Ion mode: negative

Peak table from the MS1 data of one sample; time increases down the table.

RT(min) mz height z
4.66 537.170 1.3e1 -
4.66 134.985 8.1e0 -
4.66 101.942 7.5e0 -
4.67 474.149 2.1e1 -
4.68 796.296 5.1e0 -
4.68 183.015 1.5e1 -
4.69 419.134 2.1e1 -
4.69 345.111 1.3e1 -
4.69 834.225 7.1e0 -
4.70 431.207 8.1e0 -
4.71 635.282 8.4e0 -
4.73 555.215 1.7e1 -
4.73 115.924 1.4e1 -
4.73 146.939 1.3e1 -
4.73 118.995 8.1e0 -
4.73 218.871 7.1e0 -
4.73 113.027 6.0e0 -
4.74 161.045 1.3e1 -
4.74 178.979 9.1e0 -
4.74 269.107 1.7e1 -
4.74 101.024 9.1e0 -
4.74 679.053 3.0e0 -
4.76 556.224 9.4e0 -
4.77 781.270 1.1e1 -
4.77 145.934 1.0e1 -
4.78 901.272 4.1e0 -
4.79 632.072 2.3e1 -
4.79 371.119 2.2e1 -
4.79 128.928 5.1e0 -
4.79 562.064 3.5e1 -
4.79 595.199 3.1e1 -
4.79 477.061 2.6e1 -
4.80 535.180 1.5e1 -
4.80 100.929 8.8e0 -
4.80 134.993 8.7e0 -
4.80 675.257 3.0e0 -
4.81 103.923 1.1e1 -
4.81 195.060 1.1e1 -
4.81 530.085 1.0e1 -
4.81 160.044 8.1e0 -
4.82 387.170 3.5e1 -
4.82 345.111 3.2e1 -
4.82 102.949 2.4e1 -
4.82 919.272 1.6e1 -
4.82 174.876 1.1e1 -
4.83 206.974 1.2e1 -
4.84 225.108 2.1e1 -
4.84 511.068 1.8e1 -
4.84 913.363 1.2e1 -
4.84 173.870 1.1e1 -
4.84 112.987 6.1e0 -
4.84 966.295 6.1e0 -
4.88 464.995 3.4e1 -
4.89 193.049 3.6e1 -
4.89 511.186 2.8e1 -
4.89 770.034 2.3e1 -
4.89 786.003 1.7e1 -
4.89 490.954 1.4e1 -
4.90 1466.125 3.9e1 -
4.90 741.062 3.7e1 -
4.90 351.015 3.6e1 -
4.90 223.511 3.2e1 -
4.90 780.056 3.0e1 -
4.90 134.016 2.7e1 -
4.90 1096.104 2.1e1 -
4.90 1808.192 1.5e1 -
4.90 116.006 1.4e1 -
4.91 742.070 3.2e1 -
4.91 823.304 3.0e1 -
4.91 238.051 2.6e1 -
4.91 666.130 2.3e1 -
4.91 151.036 2.3e1 -
4.91 203.072 2.3e1 -
4.91 617.051 2.1e1 -
4.92 134.019 3.4e1 -
4.92 738.061 3.1e1 -
4.92 772.060 2.3e1 -
4.92 151.041 1.9e1 -
4.92 135.043 1.9e1 -
4.92 428.965 1.4e1 -
4.92 746.070 1.2e1 -
4.93 509.918 1.7e1 -
4.93 231.931 1.3e1 -
4.94 699.121 2.7e1 -
4.94 183.014 1.3e1 -
4.94 830.000 1.2e1 -
4.95 117.927 1.0e1 -
4.97 695.130 3.2e1 -
4.97 705.103 2.6e1 -
4.97 534.163 2.1e1 -
4.97 1129.076 1.0e1 -
4.98 231.935 3.7e1 -
4.98 554.911 2.3e1 -
4.98 1123.044 1.3e1 -
4.98 744.093 1.1e1 -
4.98 815.980 1.0e1 -
4.98 309.021 9.1e0 -
4.98 727.104 9.1e0 -
4.99 163.042 3.9e1 -
4.99 737.055 3.9e1 -
4.99 455.044 3.3e1 -
4.99 715.066 9.1e0 -
4.99 307.167 8.1e0 -
5.00 465.933 2.7e1 -
5.00 768.024 2.3e1 -
5.00 789.012 1.0e1 -
5.00 749.034 6.1e0 -
5.01 554.900 1.9e1 -
5.01 490.957 1.4e1 -
5.01 221.903 7.1e0 -
5.01 338.069 2.6e1 -
5.01 455.996 2.2e1 -
5.01 687.080 7.1e0 -
5.02 723.156 1.5e1 -
5.02 729.232 1.5e1 -
5.04 753.224 2.3e1 -
5.04 825.321 1.1e1 -
5.04 743.108 9.6e0 -
5.04 218.872 6.1e0 -
5.05 183.017 1.5e1 -
5.06 137.011 3.9e1 -
5.06 618.103 2.2e1 -
5.06 499.168 2.1e1 -
5.06 103.917 1.5e1 -
5.06 112.982 4.1e0 -
5.07 577.155 2.3e1 -
5.07 146.939 1.3e1 -
5.07 206.975 9.9e0 -
5.08 498.162 2.5e1 -
5.08 717.295 6.2e0 -
5.09 163.044 1.8e1 -
5.10 807.277 2.7e1 -
5.10 791.282 1.3e1 -
5.10 306.947 5.1e0 -
5.10 827.236 4.1e0 -
5.10 125.878 4.0e0 -
5.11 119.048 4.1e1 -
5.11 163.037 1.7e1 -
5.11 262.969 9.1e0 -
5.12 515.033 1.7e1 -
5.12 599.159 7.9e0 -
5.12 101.941 6.1e0 -
5.13 409.186 3.4e1 -
5.13 470.213 3.3e1 -
5.13 657.113 2.8e1 -
5.13 610.100 2.0e1 -
5.13 511.044 7.6e0 -
5.13 132.871 5.1e0 -
5.13 956.365 4.1e0 -
5.15 730.036 3.3e1 -
5.15 117.926 1.3e1 -
5.16 206.970 1.2e1 -
5.16 401.130 1.0e1 -
5.16 122.060 8.1e0 -
5.16 229.017 6.1e0 -
5.17 178.979 8.1e0 -
5.18 162.983 1.0e1 -
5.18 134.984 1.0e1 -
5.18 509.253 8.1e0 -
5.19 371.115 3.8e1 -
5.19 161.042 1.1e1 -
5.21 632.078 2.4e1 1
5.21 674.222 8.1e0 -
5.21 123.901 5.1e0 -
5.22 100.931 1.1e1 -
5.22 222.052 8.1e0 -
5.22 893.293 4.1e0 -
5.22 815.265 4.1e0 -
5.23 577.154 3.5e1 -
5.23 145.929 8.1e0 -
5.23 118.929 4.1e0 -
5.23 206.978 1.9e1 -
5.23 662.273 8.3e0 -
5.23 676.069 8.1e0 -
5.24 173.873 1.6e1 -
5.25 732.046 1.2e1 -
5.25 635.241 8.1e0 -
5.26 121.029 2.0e1 -
5.26 190.928 6.5e0 -
5.26 956.306 3.0e0 -
5.27 517.133 1.4e1 -
5.27 146.938 1.3e1 -
5.28 678.135 3.8e1 -
5.28 561.001 3.3e1 -
5.28 554.067 1.7e1 -
5.28 117.930 1.5e1 -
5.28 537.332 1.5e1 -
5.28 655.109 9.1e0 -
5.28 134.991 8.3e0 -
5.28 401.129 7.1e0 -
5.29 753.223 2.3e1 -
5.29 206.973 1.0e1 -
5.29 119.054 9.1e0 -
5.29 576.999 2.5e1 -
5.29 923.305 1.3e1 -
5.29 229.023 6.1e0 -
5.30 746.308 1.6e1 -
5.31 179.107 1.2e1 -
5.31 484.056 1.1e1 -
5.31 100.933 1.1e1 -
5.31 145.934 1.1e1 -
5.32 730.032 1.5e1 -
5.32 815.266 6.1e0 -
5.33 819.288 8.1e0 -
5.34 145.928 1.5e1 -
5.34 415.200 2.1e1 -
5.34 115.921 1.9e1 -
5.34 748.281 6.1e0 -
5.34 809.303 6.1e0 -
5.35 759.240 2.2e1 -
5.35 777.319 1.6e1 -
5.36 173.874 1.2e1 -
5.36 839.319 8.3e0 -
5.36 515.109 7.1e0 -
5.37 468.039 1.9e1 -
5.37 619.273 1.8e1 -
5.37 454.031 4.1e0 -
5.38 799.217 3.1e1 1
5.38 174.880 1.0e1 -
5.39 757.233 3.5e1 -
5.39 791.280 6.1e0 -
5.40 190.927 1.3e1 -
5.40 162.985 9.5e0 -
5.40 179.108 4.0e1 -
5.40 417.147 2.3e1 -
5.40 600.094 8.1e0 -
5.41 484.068 4.1e1 -
5.41 599.062 1.3e1 -
5.41 135.113 1.2e1 -
5.41 675.246 5.8e0 -
5.42 730.050 1.2e1 -
5.42 485.063 1.1e1 -
5.43 690.086 4.2e1 -
5.43 215.027 3.0e1 -
5.43 223.100 2.6e1 -
5.43 367.099 1.1e1 -
5.43 699.284 1.0e1 -
5.43 808.012 9.1e0 -
5.44 734.079 1.3e1 -
5.44 810.026 7.1e0 -
5.45 420.101 3.3e1 -
5.45 535.311 2.7e1 -
5.45 730.038 1.7e1 -
5.45 115.921 1.6e1 -
5.45 955.353 5.1e0 -
5.45 223.060 2.3e1 -
5.45 361.058 1.9e1 -
5.45 869.325 7.1e0 -
5.45 910.308 7.1e0 -
5.45 643.251 4.1e0 -
5.47 693.079 1.4e1 -
5.48 902.285 1.2e1 -
5.48 660.258 1.2e1 -
5.50 544.169 6.7e0 -
5.51 183.015 1.9e1 -
5.51 118.994 6.2e0 -
5.51 112.985 9.1e0 -
5.51 159.890 6.1e0 -
5.52 102.949 3.2e1 -
5.53 501.155 1.7e1 -
5.53 758.238 1.6e1 -
5.53 187.097 1.0e1 -
5.53 503.153 6.1e0 -
5.54 747.286 5.1e0 -
5.55 183.012 1.1e1 -
5.55 485.083 4.1e0 -
5.56 223.057 2.0e1 -
5.56 206.971 1.8e1 -
5.56 867.278 7.1e0 -
5.57 579.325 9.1e0 -
5.58 757.245 3.5e1 -
5.58 115.924 1.8e1 -
5.58 436.049 4.1e0 -
5.58 128.935 3.0e0 -
5.59 178.983 8.1e0 -
5.60 117.929 1.7e1 -
5.60 162.982 1.1e1 -
5.60 134.988 9.1e0 -
5.60 306.072 6.1e0 -
5.60 837.278 5.1e0 -
5.61 145.926 1.0e1 -
5.61 133.015 9.1e0 -
5.61 821.320 5.1e0 -
5.61 774.122 5.1e0 -
5.61 749.375 4.1e0 -
5.62 103.919 1.7e1 -
5.62 112.982 9.2e0 -
5.62 172.866 9.1e0 -
5.62 801.283 7.1e0 -
5.62 776.334 5.1e0 -
5.63 569.353 7.1e0 -
5.63 796.293 5.1e0 -
5.64 134.994 1.3e1 -
5.66 145.932 1.7e1 -
5.66 123.905 6.1e0 -
5.67 181.124 2.1e1 -
5.67 352.853 8.4e0 -
5.67 487.092 1.0e1 -
5.67 279.089 7.1e0 -
5.68 387.167 3.7e1 -
5.68 178.978 1.0e1 -
5.68 469.783 4.1e0 -
5.68 225.896 3.0e0 -
5.69 621.342 7.3e0 -
5.69 101.941 5.1e0 -
5.70 508.098 2.4e1 -
5.70 206.974 1.4e1 -
5.71 587.159 3.2e1 -
5.71 427.159 2.2e1 -
5.72 125.876 8.6e0 -
5.72 522.321 8.1e0 -
5.73 146.938 1.2e1 -
5.73 162.986 1.2e1 -
5.73 695.248 1.1e1 -
5.73 699.060 7.2e0 -
5.73 114.931 7.1e0 -
5.74 690.088 1.9e1 -
5.74 218.860 8.1e0 -
5.74 655.171 7.2e0 -
5.75 427.156 2.4e1 -
5.76 521.337 3.6e1 -
5.77 367.105 4.2e1 -
5.77 737.105 3.0e1 -
5.77 787.258 1.4e1 -
5.77 133.010 1.3e1 -
5.78 718.100 8.1e0 -
5.78 100.930 1.5e1 -
5.79 137.009 4.1e1 -
5.79 115.920 2.3e1 -
5.79 738.079 1.7e1 -
5.79 103.922 1.5e1 -
5.79 758.252 4.1e0 -
5.79 719.073 4.1e0 -
5.80 125.872 8.5e0 -
5.81 554.101 2.4e1 -
5.82 713.224 8.1e0 -
5.83 920.369 4.1e0 -
5.84 521.331 4.0e1 -
5.84 523.351 1.9e1 -
5.84 577.155 9.1e0 -
5.84 206.972 1.8e1 -
5.84 100.934 1.3e1 -
5.85 819.264 5.1e0 -
5.86 427.164 2.2e1 -
5.86 183.015 1.5e1 -
5.86 683.227 5.1e0 -
5.87 179.107 1.4e1 -
5.87 960.323 8.1e0 -
5.88 137.006 3.8e1 -
5.88 127.871 8.1e0 -
5.89 118.992 8.1e0 -
5.90 524.058 1.5e1 -
5.90 619.322 6.1e0 -
5.91 178.977 8.1e0 -
5.91 162.885 6.3e0 -
5.91 118.920 5.1e0 -
5.92 137.010 3.3e1 -
5.92 173.870 1.0e1 -
5.93 617.241 6.1e0 -
5.94 183.020 1.1e1 -
5.94 125.881 8.5e0 -
5.94 520.317 2.2e1 -
5.94 180.897 6.1e0 -
5.96 757.261 1.2e1 -
5.97 137.007 3.8e1 -
5.97 631.238 1.0e1 -
5.97 190.926 9.1e0 -
5.98 100.930 1.1e1 -
5.98 469.795 6.6e0 -
5.99 521.326 4.1e1 -
6.00 591.014 3.8e1 1
6.00 702.979 6.1e0 -
6.00 565.348 6.1e0 -
6.00 128.929 5.1e0 -
6.01 523.354 1.0e1 -
6.02 479.113 3.7e1 -
6.02 341.106 3.6e1 -
6.02 520.322 1.4e1 -
6.02 134.987 9.1e0 -
6.02 218.862 8.1e0 -
6.02 691.264 5.1e0 -
6.02 162.897 4.1e0 -
6.03 487.124 3.3e1 -
6.03 586.038 2.0e1 -
6.03 449.074 1.0e1 -
6.03 112.986 7.1e0 -
6.04 103.918 1.3e1 -
6.04 306.078 5.1e0 -
6.05 521.335 3.3e1 -
6.05 117.926 1.2e1 -
6.05 262.852 9.0e0 -
6.05 114.934 6.4e0 -
6.06 430.129 3.0e1 -
6.06 761.307 5.1e0 -
6.07 146.879 4.0e0 -
6.08 619.330 1.8e1 -
6.08 691.092 1.3e1 -
6.09 137.008 4.0e1 -
6.09 135.895 5.0e0 -
6.09 923.331 4.1e0 -
